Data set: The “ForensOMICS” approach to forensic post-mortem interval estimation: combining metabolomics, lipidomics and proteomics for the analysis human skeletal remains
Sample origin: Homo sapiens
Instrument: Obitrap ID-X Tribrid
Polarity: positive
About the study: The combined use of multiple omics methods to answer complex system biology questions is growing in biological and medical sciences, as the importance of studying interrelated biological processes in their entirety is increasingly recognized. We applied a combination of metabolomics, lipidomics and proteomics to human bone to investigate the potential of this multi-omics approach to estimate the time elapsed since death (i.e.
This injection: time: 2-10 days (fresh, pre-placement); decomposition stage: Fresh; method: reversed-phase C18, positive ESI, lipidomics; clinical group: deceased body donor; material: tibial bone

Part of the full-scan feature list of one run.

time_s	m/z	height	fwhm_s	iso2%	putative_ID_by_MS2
693	846.7519	4.1e7	10	-
695	844.7395	9.3e7	8	-	TG 50:4, C53H94O6 [M+NH4]+
695	872.7678	3.9e7	7	14
695	849.6947	8.0e6	8	22
698	898.7843	2.6e7	8	17
698	870.7553	6.3e7	9	-	TG 52:5, C55H96O6 [M+NH4]+
698	892.7965	9.0e6	2	28
698	579.4274	6.1e6	63	-
698	992.7465	4.5e6	7	-
698	948.7202	4.5e6	3	-
698	549.9187	4.5e6	70	-
698	1080.7993	4.3e6	3	-
698	860.6674	4.3e6	3	12
698	1168.8510	4.3e6	3	29
698	1036.7726	4.2e6	8	22
698	880.1145	4.0e6	3	-
699	896.7707	3.4e7	7	-	TG 54:6, C57H98O6 [M+NH4]+
699	924.8012	1.1e7	9	23
700	875.7106	6.7e6	11	22	C55H96NaO6+
700	901.7261	4.7e6	8	23
705	832.7398	1.3e7	5	-	TG 49:3, C52H94O6 [M+NH4]+
705	806.7243	1.0e7	5	25	TG 47:2, C50H92O6 [M+NH4]+
705	886.7498	8.4e6	5	24
705	860.7690	6.2e6	6	19	C54H98O6 [M+NH4]+
705	912.7657	6.1e6	5	-
705	914.7794	5.3e6	5	20
709	858.7549	8.7e6	8	-	TG 51:4, C54H96O6 [M+NH4]+
713	896.7706	1.3e7	6	-
713	950.8166	4.3e6	4	22
714	922.7864	1.0e7	5	-	TG 56:7, C59H100O6 [M+NH4]+
715	823.7540	1.7e7	6	5
715	825.6951	1.2e7	7	-	C51H94O6 [M+Na]+
715	799.6796	5.7e6	5	16
716	794.7244	9.4e7	5	17
716	870.7552	1.3e7	2	-
716	818.7245	1.2e7	3	-
716	844.7399	1.1e7	1	-
717	768.7086	1.0e7	5	15
717	820.7401	2.3e8	6	21	TG 48:2, C51H94O6 [M+NH4]+
718	1036.7728	4.8e6	9	-
719	851.7105	1.4e7	7	20	C53H96O6 [M+Na]+
719	846.7554	3.9e8	6	22	TG 50:3, C53H96O6 [M+NH4]+
719	875.7859	3.0e7	9	6
723	877.7259	1.5e7	9	20
723	872.7708	4.1e8	7	22
723	898.7863	2.2e8	6	-	TG 54:5, C57H100O6 [M+NH4]+
724	926.8173	2.4e7	8	26
725	903.7418	8.6e6	9	-	C57H100O6 [M+Na]+
727	922.7862	4.2e6	6	-
731	834.7555	2.9e7	7	28	TG 49:2, C52H96O6 [M+NH4]+
731	808.7400	1.2e7	5	19
731	863.7877	6.2e6	7	5
734	860.7705	4.7e7	6	-	TG 51:3, C54H98O6 [M+NH4]+
734	886.7861	2.0e7	7	-	TG 53:4, C56H100O6 [M+NH4]+
734	888.7999	1.8e7	6	20	TG 53:3, C56H102O6 [M+NH4]+
734	865.7258	6.6e6	6	20	C54H98O6 [M+Na]+
735	914.8173	6.2e6	7	22
738	924.8018	1.7e7	8	-	TG 56:6, C59H102O6 [M+NH4]+
738	952.8319	5.8e6	8	19
738	898.7861	2.8e7	8	-
743	872.7708	5.4e7	2	-
743	846.7554	5.3e7	2	-
743	820.7399	3.5e7	3	-
743	1124.8247	4.1e6	11	-
744	878.8042	8.0e6	10	-
745	848.7707	4.3e8	6	20	TG 50:2, C53H98O6 [M+NH4]+
745	853.7261	1.4e7	6	19	C53H98O6 [M+Na]+
745	827.7111	4.8e6	5	20
745	822.7554	1.5e8	5	17	TG 48:1, C51H96O6 [M+NH4]+
745	796.7394	7.3e6	5	17	TG 46:0, C49H94O6 [M+NH4]+
748	874.7864	6.3e8	8	21
748	879.6124	4.5e6	12	-
748	1168.8509	4.0e6	13	-
748	880.7448	1.1e7	11	9
749	900.8019	3.5e8	7	-
749	905.7571	1.0e7	10	21
750	902.8115	1.1e8	8	11
750	928.8323	2.7e7	9	-
750	879.7416	1.8e7	13	-
750	930.8404	6.6e6	9	-
752	929.8362	1.7e7	9	-
758	926.8179	1.2e7	5	-	TG 56:5, C59H104O6 [M+NH4]+
759	872.7709	1.4e7	2	-
759	846.7555	1.2e7	4	-	TG 50:3, C53H96O6 [M+NH4]+
759	898.7867	6.1e6	4	-
759	822.7544	6.1e6	4	-
760	862.7867	7.5e7	5	25
760	888.8022	4.6e7	8	-	TG 53:3, C56H102O6 [M+NH4]+
760	836.7711	2.6e7	5	20	TG 49:1, C52H98O6 [M+NH4]+
760	916.8328	1.2e7	8	19
760	867.7421	7.2e6	7	21
761	848.7704	2.1e7	4	20	TG 50:2, C53H98O6 [M+NH4]+
761	873.7744	8.7e6	3	-
761	820.7402	7.7e6	3	-
761	914.8179	5.1e6	6	-
761	893.7575	4.9e6	9	-
761	899.7899	4.8e6	3	-
763	549.9186	3.9e6	21	-
767	549.4170	5.9e6	21	-
768	527.4038	5.4e6	18	-
